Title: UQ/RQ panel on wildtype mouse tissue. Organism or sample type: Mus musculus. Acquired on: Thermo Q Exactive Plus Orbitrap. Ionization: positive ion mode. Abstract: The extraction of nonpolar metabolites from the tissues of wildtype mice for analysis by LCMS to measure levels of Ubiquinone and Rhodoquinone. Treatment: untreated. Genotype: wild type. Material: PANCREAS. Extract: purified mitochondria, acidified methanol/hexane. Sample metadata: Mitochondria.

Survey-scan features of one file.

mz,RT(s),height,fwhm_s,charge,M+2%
705.558,175,3.7e4,36,-,-
759.073,175,3.3e4,3,-,-
794.568,176,8.2e4,1,-,-
788.918,176,7.5e4,13,-,-
928.762,176,4.0e4,2,-,-
885.552,176,9.0e4,13,-,-
846.544,176,5.4e4,5,-,-
925.512,176,5.5e4,5,-,-
903.567,176,5.2e4,2,-,-
735.355,176,4.6e4,1,-,-
767.555,176,5.5e4,6,-,-
777.572,176,4.2e4,1,-,-
872.553,176,6.8e4,1,-,-
772.080,176,3.4e4,1,-,-
842.576,177,1.1e5,3,-,-
758.223,177,7.2e4,5,-,-
892.527,177,6.1e4,2,-,-
776.575,177,8.9e4,2,-,-
779.560,177,6.5e4,34,2,-
829.555,177,4.6e4,1,-,-
781.060,177,3.8e4,4,-,-
816.566,177,4.0e4,1,-,-
901.558,177,3.7e4,2,-,-
886.537,177,7.1e4,5,-,-
833.239,177,4.0e4,57,-,-
931.511,177,3.9e4,36,-,-
804.564,177,9.5e4,25,-,-
831.566,177,4.1e4,2,-,-
913.538,177,4.1e4,2,-,-
794.068,177,3.7e4,3,-,-
651.424,177,3.1e4,2,-,-
918.543,177,7.9e4,6,-,-
816.699,177,7.8e4,1,-,-
849.557,177,5.6e4,4,-,-
762.224,177,3.3e4,5,-,-
767.052,178,4.9e4,4,-,-
867.549,178,3.3e4,2,-,-
885.562,178,7.9e4,1,-,-
912.530,178,4.8e4,1,-,-
810.911,178,4.1e4,3,-,-
941.489,178,3.9e4,5,-,-
762.879,178,3.7e4,1,-,-
816.685,178,7.1e4,30,-,-
600.505,178,6.5e4,2,-,-
863.531,178,5.0e4,3,-,-
824.536,178,5.3e4,1,-,-
830.561,178,4.4e4,18,-,-
794.581,178,9.8e4,6,-,-
892.520,178,6.8e4,2,-,-
893.477,178,4.0e4,1,-,-
907.588,178,3.9e4,2,-,-
803.552,178,3.5e4,12,-,-
761.039,179,3.6e4,0,-,-
861.520,179,7.3e4,3,-,-
919.541,179,4.6e4,21,-,-
805.044,179,3.1e4,2,-,-
795.568,179,3.5e4,2,-,-
770.571,179,7.5e4,9,-,-
873.561,179,4.7e4,2,-,-
704.562,179,6.2e4,1,-,-
912.540,179,4.1e4,1,-,-
829.561,179,3.5e4,23,-,-
882.500,179,3.5e4,3,-,-
890.463,179,7.7e4,56,-,-
816.568,179,6.0e4,51,-,-
864.547,179,4.1e4,13,-,-
773.535,180,4.2e4,3,-,-
776.579,180,8.6e4,26,-,-
886.546,180,6.2e4,4,-,-
925.508,180,6.2e4,50,-,-
843.557,180,3.3e4,8,-,-
952.777,180,3.1e4,3,-,-
880.498,181,8.8e4,59,-,-
926.529,181,4.0e4,23,-,-
630.546,181,6.0e4,44,-,-
852.543,181,3.9e4,6,-,-
873.565,181,3.6e4,17,-,-
942.484,181,3.4e4,24,-,-
891.467,182,4.3e4,16,-,-
827.570,182,3.5e4,21,-,-
878.555,182,6.6e4,3,-,-
863.515,182,5.7e4,27,-,-
873.551,183,3.4e4,6,-,-
794.570,184,7.1e4,23,-,-
884.541,184,5.6e4,54,-,-
836.214,184,4.1e4,4,-,-
817.551,184,3.4e4,6,-,-
848.556,185,7.3e4,8,1,-
918.553,185,5.0e4,6,-,-
928.585,185,3.8e4,6,-,-
868.547,185,3.5e4,11,-,-
907.597,185,3.8e4,4,-,-
892.514,187,3.9e4,5,-,-
865.554,187,3.4e4,4,-,-
903.587,187,6.7e4,22,-,-
818.037,187,4.4e4,11,-,-
845.537,189,6.0e4,24,-,-
822.543,190,7.5e4,50,-,-
818.603,190,8.0e4,9,-,-
852.544,190,3.7e4,18,-,-
